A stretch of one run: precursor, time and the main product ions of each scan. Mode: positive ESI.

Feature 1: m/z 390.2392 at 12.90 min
223.1065 = 0.04
306.2047 = 1.00
307.1350 = 0.19
362.2511 = 0.05
372.2820 = 0.06

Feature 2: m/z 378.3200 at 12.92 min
73.0519 = 0.03
145.0635 = 0.18
217.1280 = 0.05
289.1988 = 0.23
360.2050 = 0.09
361.2769 = 1.00

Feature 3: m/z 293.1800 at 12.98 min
109.0808 = 0.56
123.1294 = 0.11
127.0840 = 0.50
131.1312 = 0.05
149.0044 = 0.45
151.1555 = 0.06
167.0740 = 0.11
209.1445 = 0.10
217.2303 = 0.05
219.1131 = 0.08
233.0304 = 0.12
235.2375 = 0.16
237.1679 = 0.57
247.1752 = 0.12
251.2168 = 0.08
257.2332 = 0.16
265.2688 = 0.07
275.1793 = 1.00

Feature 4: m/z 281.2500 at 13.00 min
137.1237 = 0.04
145.1303 = 0.15
169.1487 = 0.14
181.1786 = 0.04
193.1702 = 0.04
205.1856 = 0.05
207.1230 = 0.08
211.2264 = 0.06
221.2074 = 0.08
223.2586 = 0.04
224.1928 = 0.08
235.2411 = 0.10
239.2349 = 0.04
245.2130 = 0.28
249.1883 = 0.04
253.3190 = 0.04
263.2328 = 1.00
264.2419 = 0.08

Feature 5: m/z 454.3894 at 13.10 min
365.4203 = 0.02
383.3441 = 0.09
401.3730 = 0.37
418.3820 = 0.28
419.2368 = 0.02
436.4100 = 1.00
437.3234 = 0.06

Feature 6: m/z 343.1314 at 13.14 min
83.1096 = 0.03
105.0721 = 0.07
221.1772 = 0.05
223.2201 = 0.05
231.1787 = 0.02
243.1009 = 0.07
255.1552 = 0.02
269.2508 = 0.05
273.1440 = 0.02
283.0585 = 0.07
285.1923 = 0.03
287.1143 = 0.39
297.2685 = 0.05
301.1841 = 0.03
313.2043 = 0.03
315.3495 = 0.02
325.1588 = 1.00
326.2595 = 0.09

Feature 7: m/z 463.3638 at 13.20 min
128.9532 = 0.15
169.0835 = 0.07
248.2935 = 0.07
277.1985 = 0.07
297.1789 = 0.09
343.1326 = 0.13
375.2818 = 0.08
376.2658 = 0.77
379.2775 = 0.29
396.9367 = 0.08
412.1316 = 0.08
412.3388 = 0.09
418.3063 = 1.00
442.9333 = 0.10
445.3254 = 0.29

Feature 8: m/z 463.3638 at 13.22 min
249.1423 = 0.02
297.3116 = 0.02
350.3907 = 0.02
363.2894 = 0.03
376.3137 = 1.00
377.1101 = 0.05
403.1136 = 0.11
404.0373 = 0.03
405.2788 = 0.07
407.1836 = 0.03
418.3952 = 0.28
419.4190 = 0.05
421.6953 = 0.04
427.3830 = 0.06
433.9758 = 0.02
445.2991 = 0.66
446.2194 = 0.37
455.1149 = 0.17

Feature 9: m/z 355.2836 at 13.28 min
103.0802 = 0.11
125.1286 = 0.04
149.0635 = 0.06
151.1779 = 0.08
171.0948 = 0.05
193.1555 = 0.07
219.1208 = 0.04
233.0993 = 1.00
249.2490 = 0.14
267.1714 = 0.11
281.1554 = 0.06
291.2842 = 0.09
295.1207 = 0.06
299.1648 = 0.12
309.2239 = 0.43
319.2743 = 0.13
337.2670 = 0.93
338.2276 = 0.07

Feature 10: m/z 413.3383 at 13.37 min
101.0593 = 0.06
111.0441 = 0.08
123.0410 = 0.08
141.0696 = 0.09
149.0594 = 0.16
159.0797 = 0.07
169.0774 = 0.06
181.0826 = 0.06
195.0970 = 0.05
209.0812 = 0.05
227.0464 = 0.04
281.2096 = 0.15
301.1411 = 0.07
339.2487 = 0.11
353.2294 = 0.05
356.1576 = 1.00
357.1617 = 0.10
395.2937 = 0.09

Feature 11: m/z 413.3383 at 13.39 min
265.1421 = 0.07
281.1270 = 0.20
287.2415 = 0.06
297.2015 = 0.06
311.2480 = 0.14
313.1552 = 0.08
325.2571 = 0.07
339.3171 = 0.14
353.1996 = 0.36
355.2556 = 0.26
356.2665 = 0.21
357.2228 = 0.20
367.3819 = 0.07
368.4414 = 0.06
377.2651 = 0.19
381.2484 = 0.08
395.3452 = 1.00
396.3066 = 0.56

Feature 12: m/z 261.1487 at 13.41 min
109.0923 = 0.05
135.0584 = 0.05
137.0243 = 0.04
149.0691 = 0.16
161.1045 = 0.04
175.1636 = 0.04
177.2181 = 0.07
185.1368 = 0.03
191.2077 = 0.05
201.1418 = 0.09
203.1743 = 0.21
205.1896 = 0.23
215.2627 = 0.07
219.1825 = 0.08
225.2668 = 0.04
233.1934 = 0.04
243.1844 = 1.00
244.0493 = 0.05

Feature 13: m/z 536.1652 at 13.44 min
149.0447 = 0.52
167.0553 = 0.18
221.0838 = 0.12
223.0630 = 0.10
225.0423 = 0.03
239.0944 = 0.05
281.0509 = 0.65
299.0615 = 1.00
326.9658 = 0.03
341.0175 = 0.08
344.9759 = 0.21
355.0696 = 0.03
359.0283 = 0.16
415.0361 = 0.44
503.1078 = 0.03

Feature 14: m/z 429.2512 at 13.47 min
98.9841 = 0.46
105.0336 = 0.14
110.9763 = 0.03
149.0447 = 0.32
167.0555 = 0.09
208.9527 = 0.17
225.0437 = 0.04
253.1385 = 0.04
271.9037 = 0.04
309.1263 = 0.06
309.9490 = 0.03
313.1549 = 0.04
324.9859 = 0.04
331.1313 = 0.08
341.0174 = 0.51
359.0281 = 1.00
366.1373 = 0.03
371.1628 = 0.28

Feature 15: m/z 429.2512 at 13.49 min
225.2099 = 0.04
309.2801 = 0.07
313.2628 = 0.08
319.0352 = 0.20
341.0397 = 1.00
341.9393 = 0.05
364.8453 = 0.05
366.3243 = 0.06
369.2653 = 0.13
371.2607 = 0.13
372.3608 = 0.07
373.2187 = 0.14
387.3006 = 0.06
393.4659 = 0.05
394.2984 = 0.05
411.3429 = 0.39
412.4342 = 0.09
420.8929 = 0.22

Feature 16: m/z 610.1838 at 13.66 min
149.0447 = 0.16
167.0553 = 0.05
221.0838 = 0.25
239.0944 = 0.13
281.0508 = 0.12
285.0092 = 0.27
299.0613 = 0.19
344.9759 = 0.05
355.0695 = 1.00
400.9841 = 0.10
415.0358 = 0.09
418.9949 = 0.07
489.0525 = 0.02

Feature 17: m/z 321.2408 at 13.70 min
105.0900 = 0.04
148.9935 = 0.07
151.0275 = 0.04
191.1474 = 0.04
195.1724 = 0.09
209.1392 = 0.05
219.1896 = 0.04
221.2064 = 0.06
235.1807 = 0.10
237.2243 = 0.05
251.2267 = 0.04
261.0987 = 0.09
263.1402 = 0.07
275.1909 = 0.06
279.2177 = 0.10
285.2585 = 0.17
303.1783 = 1.00
304.1469 = 0.05

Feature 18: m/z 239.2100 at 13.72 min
123.0777 = 0.04
124.1037 = 0.13
125.0844 = 0.07
133.1202 = 0.04
138.0884 = 0.11
139.0611 = 0.09
140.1021 = 0.05
163.0790 = 0.03
164.1104 = 0.06
166.1343 = 0.06
167.1465 = 0.09
178.1881 = 0.03
181.1372 = 0.06
182.1435 = 0.25
195.1425 = 0.05
203.1745 = 0.06
221.1680 = 1.00
222.1298 = 0.29

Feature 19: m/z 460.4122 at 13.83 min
100.1117 = 0.01
110.9822 = 0.01
140.1076 = 0.01
140.1433 = 0.34
149.0602 = 0.02
209.1505 = 0.02
235.1646 = 0.01
321.2763 = 0.13
347.2918 = 0.07
348.1441 = 0.03
348.2868 = 0.25
356.2495 = 0.01
376.2590 = 0.02
392.8999 = 0.01
401.4403 = 0.01
403.2086 = 0.01
404.2061 = 0.07
460.4110 = 1.00

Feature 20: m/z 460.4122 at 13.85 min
140.1261 = 0.13
321.3734 = 0.22
339.2639 = 0.05
348.3677 = 1.00
349.3555 = 0.05
400.4033 = 0.08
401.4369 = 0.06
402.4852 = 0.07
403.3870 = 0.10
404.2538 = 0.33
415.4579 = 0.06
416.3651 = 0.05
417.3113 = 0.05
424.4290 = 0.08
425.2350 = 0.07
442.4872 = 0.41
443.3038 = 0.38
444.1252 = 0.06

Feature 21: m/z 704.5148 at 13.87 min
184.0594 = 0.02
229.1332 = 0.04
273.1533 = 0.03
357.2610 = 0.10
371.1410 = 0.05
397.2656 = 0.03
555.5430 = 0.02
606.2700 = 0.03
619.2311 = 0.02
643.5900 = 0.04
644.3558 = 0.05
645.3237 = 0.04
646.3459 = 0.02
659.5595 = 0.05
669.5885 = 0.04
686.3242 = 0.11
687.5640 = 1.00
688.4536 = 0.06

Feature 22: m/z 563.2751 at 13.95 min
251.2218 = 0.09
363.2310 = 0.12
407.4831 = 0.08
450.4532 = 0.11
451.2774 = 0.08
479.4369 = 0.14
487.4709 = 0.09
501.4364 = 0.10
503.2680 = 0.70
504.1803 = 0.16
505.4380 = 0.55
506.3375 = 0.09
517.4108 = 0.12
519.3325 = 0.09
527.3980 = 0.22
535.2404 = 0.11
545.2914 = 1.00
546.4841 = 0.31

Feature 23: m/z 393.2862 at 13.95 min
109.1012 = 0.03
123.0797 = 0.02
149.0595 = 0.07
155.0100 = 0.03
170.1423 = 0.03
171.1451 = 0.04
207.1107 = 0.03
271.1329 = 0.02
290.2447 = 0.03
291.1854 = 0.04
307.1853 = 0.04
308.1972 = 0.29
309.2000 = 1.00
335.3026 = 0.05
337.0232 = 0.51
337.2213 = 0.02
375.1897 = 0.03
375.2467 = 0.49

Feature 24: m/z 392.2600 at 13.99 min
169.1320 = 0.03
170.1414 = 0.11
171.1449 = 0.07
289.1775 = 0.03
290.1826 = 0.10
306.1811 = 0.19
307.1841 = 0.56
308.1930 = 1.00
364.2446 = 0.03
374.2430 = 0.45
374.3906 = 0.02

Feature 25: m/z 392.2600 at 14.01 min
170.1517 = 0.04
290.1996 = 0.06
306.2228 = 0.03
307.2399 = 0.08
308.2373 = 0.22
336.8504 = 0.03
374.3080 = 1.00
375.2346 = 0.05

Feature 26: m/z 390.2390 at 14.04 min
223.1160 = 0.04
306.2156 = 1.00
307.1751 = 0.19
362.2596 = 0.05
372.2837 = 0.03

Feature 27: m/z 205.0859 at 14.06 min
83.0865 = 0.04
104.0289 = 0.06
109.1459 = 0.06
113.0865 = 0.04
121.1429 = 0.06
135.1208 = 0.39
147.1484 = 0.07
148.1147 = 0.04
149.0362 = 1.00
159.1561 = 0.18
161.1017 = 0.06
162.1207 = 0.06
163.1216 = 0.46
164.1246 = 0.18
177.2227 = 0.48
187.1273 = 0.87
188.0020 = 0.16
199.1617 = 0.07

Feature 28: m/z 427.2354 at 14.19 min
129.0044 = 0.13
185.1957 = 0.12
191.1178 = 0.07
257.1820 = 0.11
269.2576 = 1.00
287.1974 = 0.30
295.1818 = 0.07
297.3554 = 0.09
299.3260 = 0.06
315.2870 = 0.25
367.2741 = 0.23
368.3009 = 0.08
369.3488 = 0.10
371.3098 = 0.07
381.3478 = 0.10
391.3497 = 0.06
409.3240 = 0.63
410.3826 = 0.28

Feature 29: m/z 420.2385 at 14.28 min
140.0402 = 0.08
170.2214 = 0.05
276.2196 = 0.03
357.2588 = 0.03
360.2848 = 0.03
361.3026 = 0.02
363.2993 = 0.04
375.2451 = 0.03
378.4472 = 0.03
385.3133 = 0.05
392.4405 = 0.02
402.3157 = 0.38
403.2664 = 1.00
411.6824 = 0.03

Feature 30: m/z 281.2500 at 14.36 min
111.1215 = 0.04
123.1145 = 0.06
149.1077 = 0.05
151.0526 = 0.06
163.2135 = 0.03
180.1930 = 0.03
182.2273 = 0.03
197.1674 = 0.04
205.1528 = 0.10
206.1130 = 0.14
207.1075 = 0.35
221.2456 = 0.05
225.1627 = 0.03
235.2455 = 0.09
239.2591 = 0.03
245.2449 = 0.18
263.2484 = 1.00
264.2610 = 0.09

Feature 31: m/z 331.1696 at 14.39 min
117.0356 = 0.05
149.1050 = 0.06
191.1935 = 0.06
207.1573 = 0.06
229.2630 = 0.06
231.2065 = 0.06
247.2332 = 0.07
253.0514 = 0.06
257.2551 = 0.08
261.1870 = 0.06
271.1878 = 0.15
272.2099 = 0.09
275.2673 = 0.13
285.2935 = 0.09
295.1767 = 1.00
303.2471 = 0.14
313.1976 = 0.99
314.2861 = 0.14

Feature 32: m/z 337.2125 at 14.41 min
193.1720 = 0.05
205.1079 = 0.03
209.2372 = 0.04
215.1621 = 0.03
223.2404 = 0.05
235.1345 = 0.03
249.2610 = 0.05
263.1210 = 0.07
277.2034 = 0.07
279.3012 = 0.10
281.2216 = 0.10
291.2807 = 0.11
295.1350 = 0.04
301.2800 = 0.11
305.3277 = 0.03
309.2824 = 0.07
319.2739 = 1.00
320.3971 = 0.07

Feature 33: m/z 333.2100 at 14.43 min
135.0537 = 0.08
149.0559 = 0.22
151.0782 = 0.11
165.0624 = 0.04
183.1655 = 0.06
189.0573 = 0.17
193.1308 = 0.06
201.1090 = 0.06
231.1141 = 0.04
257.1885 = 0.09
259.1791 = 0.15
269.2513 = 0.05
275.1685 = 0.17
277.1821 = 0.06
287.1977 = 0.25
297.2783 = 0.11
305.3338 = 0.11
315.1904 = 1.00

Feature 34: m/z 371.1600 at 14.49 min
116.9679 = 0.02
149.0595 = 0.03
195.0357 = 0.16
205.1220 = 0.01
268.2630 = 0.16
268.9498 = 0.01
310.9962 = 0.01
315.1362 = 0.01
329.0072 = 0.01
353.0432 = 0.01
371.1624 = 1.00

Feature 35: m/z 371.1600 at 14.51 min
205.1869 = 0.03
249.1211 = 0.02
259.1436 = 0.03
268.2843 = 1.00
315.2367 = 0.03
328.9965 = 0.04
353.1461 = 0.12
354.3055 = 0.02

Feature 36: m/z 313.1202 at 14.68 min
135.0192 = 0.45
149.0679 = 0.02
163.0974 = 0.03
187.0883 = 0.02
191.1190 = 1.00
207.1418 = 0.03
215.1251 = 0.18
253.1734 = 0.02
257.0522 = 0.03
295.2260 = 0.16

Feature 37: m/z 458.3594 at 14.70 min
228.1978 = 0.15
244.2996 = 0.16
257.0465 = 0.15
289.1371 = 0.21
356.3261 = 0.12
373.2960 = 0.16
374.3094 = 0.15
395.2927 = 0.16
398.1973 = 0.14
399.2934 = 0.19
400.2939 = 0.91
402.2668 = 0.10
413.3279 = 0.15
414.4238 = 0.17
422.3159 = 0.11
423.2956 = 0.33
440.3887 = 0.81
441.3456 = 1.00

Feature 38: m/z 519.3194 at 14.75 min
100.0757 = 0.02
124.1121 = 0.01
136.0524 = 0.09
170.1538 = 0.01
182.1537 = 0.01
184.0735 = 0.01
184.1693 = 0.03
202.1077 = 0.01
218.1304 = 0.01
302.1962 = 0.02
379.1999 = 0.03
383.2539 = 0.04
419.2307 = 0.23
453.3327 = 0.02
456.3190 = 0.05
463.2556 = 0.01
483.3421 = 0.12
519.3193 = 1.00

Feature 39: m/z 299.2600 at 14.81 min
135.1286 = 0.07
177.1231 = 0.06
199.0709 = 0.95
201.2155 = 0.05
215.1646 = 0.27
221.1596 = 0.15
239.1648 = 0.33
240.1974 = 0.06
241.1690 = 0.18
243.1804 = 0.43
246.2721 = 0.07
253.2383 = 0.15
255.2384 = 0.15
257.1798 = 0.09
263.2419 = 0.14
271.2967 = 0.44
281.2352 = 1.00
282.2730 = 0.79

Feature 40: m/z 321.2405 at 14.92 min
123.0699 = 0.14
151.1483 = 0.07
163.1348 = 0.07
191.1457 = 0.13
195.1943 = 0.08
209.1316 = 0.07
221.1266 = 0.08
237.1872 = 0.11
243.2344 = 0.06
245.2674 = 0.07
247.2289 = 0.07
261.1347 = 0.07
263.2037 = 0.17
265.2948 = 0.08
275.2484 = 0.11
279.2676 = 0.09
285.2970 = 0.14
303.1783 = 1.00

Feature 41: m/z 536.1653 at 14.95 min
149.0446 = 0.53
167.0551 = 0.17
221.0837 = 0.10
223.0632 = 0.12
225.0424 = 0.04
239.0942 = 0.06
281.0507 = 0.66
299.0613 = 1.00
326.9644 = 0.04
341.0173 = 0.09
344.9757 = 0.21
355.0679 = 0.02
359.0281 = 0.14
415.0358 = 0.47
503.1057 = 0.03

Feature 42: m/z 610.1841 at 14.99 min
104.1069 = 0.06
149.0445 = 0.17
167.0552 = 0.05
221.0837 = 0.26
225.0424 = 0.03
239.0943 = 0.14
281.0506 = 0.12
285.0091 = 0.28
299.0613 = 0.21
344.9756 = 0.05
355.0692 = 1.00
400.9843 = 0.10
415.0356 = 0.09
418.9947 = 0.08
431.2165 = 0.09
490.2903 = 0.04

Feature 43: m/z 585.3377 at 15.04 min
159.0618 = 0.03
216.1577 = 0.54
298.2087 = 0.08
331.2255 = 0.04
371.2413 = 1.00
397.2540 = 0.03
416.3023 = 0.03
453.3438 = 0.05
538.4105 = 0.10

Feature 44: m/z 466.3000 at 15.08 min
100.1120 = 0.05
144.0481 = 0.03
218.7968 = 0.03
289.1650 = 0.10
306.1819 = 0.07
372.2272 = 0.04
390.2397 = 0.18
407.8075 = 0.04
408.2485 = 1.00
442.8616 = 0.03

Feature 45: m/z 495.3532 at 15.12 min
184.0879 = 0.66
185.0696 = 0.21
407.6668 = 0.04
408.3280 = 1.00
409.1820 = 0.03
435.2276 = 0.05
437.5087 = 0.16
438.2535 = 0.02
439.4010 = 0.03
477.4018 = 0.80
478.4078 = 0.10

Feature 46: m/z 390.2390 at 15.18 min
223.1784 = 0.03
306.2356 = 1.00
307.1924 = 0.20
362.2991 = 0.06
372.3204 = 0.05

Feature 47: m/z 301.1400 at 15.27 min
140.0748 = 0.63
141.0612 = 0.08
149.0794 = 0.10
203.1272 = 0.05
217.2528 = 0.06
231.1476 = 0.09
240.2482 = 0.09
241.2046 = 0.07
244.9438 = 0.13
255.1903 = 0.07
257.0720 = 0.04
259.2306 = 0.12
263.9846 = 0.31
264.8179 = 0.04
273.1778 = 0.05
283.1562 = 0.72
284.0882 = 0.04
301.1387 = 1.00

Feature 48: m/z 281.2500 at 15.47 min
97.1260 = 0.05
111.0889 = 0.06
123.1560 = 0.05
125.0819 = 0.04
145.1095 = 0.07
149.1576 = 0.05
163.1483 = 0.05
165.1646 = 0.05
179.1794 = 0.05
181.2055 = 0.06
197.1317 = 0.04
205.1457 = 0.04
207.1103 = 0.11
221.2541 = 0.05
223.2319 = 0.11
245.2533 = 0.24
263.2517 = 1.00
264.1969 = 0.05

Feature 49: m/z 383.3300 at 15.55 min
149.0344 = 0.11
189.1596 = 0.04
229.2235 = 0.05
251.2367 = 0.05
255.2455 = 0.05
257.2315 = 0.05
261.1244 = 0.30
271.1490 = 0.15
285.2491 = 0.04
301.3179 = 0.06
309.2898 = 0.09
323.2003 = 0.14
325.2655 = 0.05
327.2524 = 0.06
337.2879 = 0.05
355.3420 = 0.07
365.3067 = 1.00
366.3189 = 0.07

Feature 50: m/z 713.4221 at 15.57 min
123.1169 = 0.13
159.0651 = 0.05
166.1590 = 0.03
202.1072 = 0.02
216.1228 = 1.00
242.1384 = 0.05
298.2013 = 0.19
499.3010 = 0.17
581.3788 = 0.02
713.4216 = 0.30

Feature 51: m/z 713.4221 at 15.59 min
158.9996 = 0.05
216.0531 = 0.91
216.9098 = 0.03
242.0551 = 0.03
298.1621 = 0.49
367.2899 = 0.02
416.2580 = 0.14
459.3630 = 0.04
499.3365 = 1.00
500.3070 = 0.04
525.4434 = 0.02
538.4633 = 0.06
581.4503 = 0.49
582.5125 = 0.02
695.5435 = 0.03

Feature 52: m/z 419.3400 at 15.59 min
97.0649 = 0.04
98.0684 = 0.03
155.1178 = 0.04
169.1334 = 0.22
170.1412 = 1.00
178.1302 = 0.03
205.1006 = 0.05
233.1537 = 0.07
270.1926 = 0.04
271.1960 = 0.05
318.1880 = 0.03
335.1915 = 0.05
361.2688 = 0.04
373.2556 = 0.06
377.1974 = 0.03
381.3133 = 0.03
383.3217 = 0.34
401.3335 = 0.06

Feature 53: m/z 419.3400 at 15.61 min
170.1146 = 0.06
256.1963 = 0.02
257.1855 = 0.02
270.1819 = 0.02
271.1827 = 0.04
341.2066 = 0.04
365.4205 = 0.03
381.3872 = 0.11
383.3440 = 1.00
384.0909 = 0.06
401.3704 = 0.18

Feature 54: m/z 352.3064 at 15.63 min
316.2198 = 0.02
317.3242 = 0.03
334.2849 = 0.25
335.2921 = 1.00

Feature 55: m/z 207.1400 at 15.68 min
81.1150 = 0.02
85.1068 = 0.05
91.0232 = 0.44
109.1408 = 0.09
123.1661 = 0.12
124.1031 = 0.02
125.1551 = 0.03
129.0313 = 1.00
137.0954 = 0.05
147.0308 = 0.04
149.1490 = 0.13
151.0930 = 0.21
161.1855 = 0.04
165.1560 = 0.09
179.1462 = 0.09
189.1327 = 0.45

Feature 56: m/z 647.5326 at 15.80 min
140.0683 = 0.04
396.2497 = 0.05
414.2670 = 0.02
460.4716 = 0.04
488.4823 = 0.02
508.4041 = 0.55
509.4151 = 0.03
517.4520 = 0.03
526.5095 = 0.12
534.4946 = 0.04
535.4402 = 1.00
536.2744 = 0.07
600.5804 = 0.31
601.5042 = 0.03
629.4901 = 0.10
630.3708 = 0.05
638.3868 = 0.03

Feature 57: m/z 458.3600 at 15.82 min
116.1223 = 0.03
337.2172 = 0.04
353.0108 = 0.04
373.2199 = 0.07
386.8615 = 0.12
395.3344 = 0.06
398.3070 = 0.04
400.3376 = 0.08
413.3526 = 0.07
414.2669 = 0.03
415.2946 = 0.04
416.3281 = 0.03
422.4831 = 0.05
423.3682 = 0.08
440.3453 = 0.38
441.2938 = 0.28
442.1759 = 0.04
449.8947 = 1.00

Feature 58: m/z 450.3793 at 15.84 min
144.9686 = 0.07
145.9890 = 0.04
217.0873 = 0.02
218.0510 = 0.02
289.1619 = 0.07
290.1654 = 0.12
362.2688 = 0.04
432.7101 = 0.02
433.4869 = 0.17
434.3370 = 1.00

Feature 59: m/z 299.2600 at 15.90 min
105.0301 = 0.08
182.1184 = 0.07
183.1275 = 0.08
194.1211 = 0.08
195.0522 = 0.08
199.0989 = 0.17
206.0365 = 0.07
219.1037 = 0.14
220.1123 = 0.69
221.0674 = 1.00
239.2097 = 0.21
241.2094 = 0.07
243.1518 = 0.18
253.1531 = 0.15
257.1457 = 0.13
271.0540 = 0.17
281.2675 = 0.97
282.2038 = 0.74

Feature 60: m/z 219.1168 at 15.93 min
57.0382 = 0.02
89.0215 = 0.02
91.0980 = 1.00
106.9571 = 0.07
135.0951 = 0.27
141.0902 = 0.71
145.1752 = 0.18
149.0927 = 0.32
158.9681 = 0.46
161.0418 = 0.16
173.2038 = 0.06
174.1981 = 0.03
176.0939 = 0.03
178.1050 = 0.39
178.8323 = 0.02
191.2263 = 0.23
201.1635 = 0.73
202.1333 = 0.14

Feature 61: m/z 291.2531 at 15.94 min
133.0860 = 0.13
135.0804 = 0.10
149.0597 = 0.15
151.0964 = 0.19
175.1116 = 0.10
179.0702 = 0.09
189.0909 = 0.22
189.1272 = 0.08
191.1065 = 0.11
193.0857 = 0.14
203.1065 = 0.30
203.1426 = 0.08
207.1014 = 0.14
213.0907 = 0.06
217.1222 = 0.07
245.1899 = 0.40
255.1743 = 0.10
273.1848 = 1.00

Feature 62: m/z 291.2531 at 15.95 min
85.1021 = 0.02
89.0381 = 0.16
133.0100 = 0.20
149.0449 = 0.03
151.0413 = 1.00
151.8172 = 0.03
167.0177 = 0.02
179.0386 = 0.04
193.0545 = 0.03
203.0870 = 0.02
207.1024 = 0.03
221.0760 = 0.02
229.1644 = 0.19
235.1004 = 0.03
245.1486 = 0.09
255.0836 = 0.02
273.1443 = 0.95
273.8041 = 0.06

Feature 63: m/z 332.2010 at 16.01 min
119.0289 = 0.10
149.0238 = 0.16
181.1476 = 0.10
212.2317 = 0.19
219.1237 = 0.14
248.1723 = 0.13
263.9192 = 0.20
271.9684 = 0.09
276.2151 = 0.35
279.9256 = 0.16
286.2712 = 0.18
288.2893 = 0.13
290.2899 = 0.18
297.2179 = 0.39
304.1991 = 0.18
314.2656 = 1.00
315.2408 = 0.80
316.3194 = 0.16

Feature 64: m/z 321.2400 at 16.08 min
109.0863 = 0.07
123.0376 = 0.08
137.1667 = 0.06
149.1247 = 0.09
151.1289 = 0.06
163.1324 = 0.06
165.1085 = 0.05
179.2103 = 0.07
193.1731 = 0.09
195.1354 = 0.08
207.1548 = 0.06
233.0729 = 0.15
235.1547 = 0.09
261.1861 = 0.09
263.2290 = 0.07
265.2736 = 0.08
285.2391 = 0.15
303.2531 = 1.00

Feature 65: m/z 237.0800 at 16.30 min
116.9681 = 0.51
134.9786 = 0.08
152.9891 = 0.02
195.0360 = 1.00
237.0834 = 0.13

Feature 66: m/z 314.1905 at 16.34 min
105.0279 = 0.19
106.1037 = 0.08
193.0991 = 0.03
194.1736 = 0.09
208.1328 = 0.04
209.1106 = 0.03
210.1671 = 0.09
219.0955 = 0.07
226.2050 = 0.03
235.1670 = 0.03
236.1426 = 0.08
252.2112 = 0.02
254.2496 = 0.06
272.2139 = 0.03
278.2413 = 0.04
279.3197 = 0.05
296.2445 = 1.00
297.1612 = 0.64

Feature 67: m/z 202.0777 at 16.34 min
108.0445 = 0.01
114.9562 = 0.01
141.1020 = 0.01
173.0956 = 0.01
184.1693 = 0.01
202.0774 = 1.00

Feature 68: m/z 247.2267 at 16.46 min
89.0262 = 0.19
107.0673 = 1.00
135.1360 = 0.04
149.0972 = 0.06
163.1609 = 0.07
177.1280 = 0.07
189.1862 = 0.03
191.1639 = 0.08
201.2130 = 0.02
219.2077 = 0.02
229.1466 = 0.22
230.2281 = 0.02

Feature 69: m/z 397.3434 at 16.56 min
109.1008 = 0.18
123.0415 = 0.12
123.1159 = 0.11
135.0803 = 0.25
149.0596 = 1.00
149.0961 = 0.14
153.0912 = 0.13
177.0903 = 0.11
205.1225 = 0.12
219.1373 = 0.12
225.1475 = 0.11
247.1671 = 0.15
253.1420 = 0.12
257.1554 = 0.11
295.1877 = 0.12
337.2048 = 0.73
355.2156 = 0.18
379.2240 = 0.26

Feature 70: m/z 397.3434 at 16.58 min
149.0898 = 0.08
225.0129 = 0.04
255.1013 = 0.05
267.2041 = 0.07
275.2336 = 0.07
281.2679 = 0.03
295.2072 = 0.05
309.2801 = 0.06
323.2800 = 0.08
337.2732 = 0.25
339.2787 = 0.05
341.3030 = 0.06
351.2408 = 0.06
353.3140 = 0.05
361.4315 = 0.10
369.3969 = 0.04
379.2810 = 1.00
380.3618 = 0.15

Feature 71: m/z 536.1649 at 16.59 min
149.0447 = 0.53
167.0552 = 0.17
221.0838 = 0.11
223.0633 = 0.11
225.0423 = 0.03
239.0945 = 0.06
281.0508 = 0.66
299.0615 = 1.00
326.9646 = 0.03
341.0172 = 0.09
344.9758 = 0.21
355.0695 = 0.02
359.0283 = 0.16
415.0361 = 0.47
503.1045 = 0.03

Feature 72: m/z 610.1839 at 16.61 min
149.0447 = 0.43
167.0553 = 0.15
184.0730 = 0.03
221.0839 = 0.55
225.0426 = 0.07
239.0944 = 0.30
266.9989 = 0.06
268.9783 = 0.04
281.0509 = 0.28
285.0094 = 1.00
299.0615 = 0.46
339.0373 = 0.03
344.9759 = 0.16
355.0695 = 0.96
359.0283 = 0.03
400.9843 = 0.23
415.0363 = 0.10
418.9953 = 0.17

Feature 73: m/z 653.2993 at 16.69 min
541.2467 = 0.19
579.3145 = 0.08
597.2838 = 1.00
598.0356 = 0.05
635.3619 = 0.03

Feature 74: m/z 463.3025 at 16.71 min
343.2669 = 0.02
370.9018 = 0.09
376.3442 = 0.06
403.3372 = 0.03
405.2902 = 1.00
405.9666 = 0.05
407.2403 = 0.04
427.3982 = 0.02
444.3796 = 0.04
445.4070 = 0.30
446.3192 = 0.22
454.9317 = 0.03

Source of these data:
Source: Homo sapiens
Acquired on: LTQ Orbitrap Velos
Preparation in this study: MPLEx chloroform/methanol extraction; lipid (organic) phase analysed by LC-MS/MS on LTQ Orbitrap Velos, positive mode, HSS T3 column.
Treatment: mock infection
Time: 36 h
Method: lipidomics, positive mode, LTQ Orbitrap Velos, HSS T3 column
Extract: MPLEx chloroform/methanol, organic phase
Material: primary human airway epithelial cells
Data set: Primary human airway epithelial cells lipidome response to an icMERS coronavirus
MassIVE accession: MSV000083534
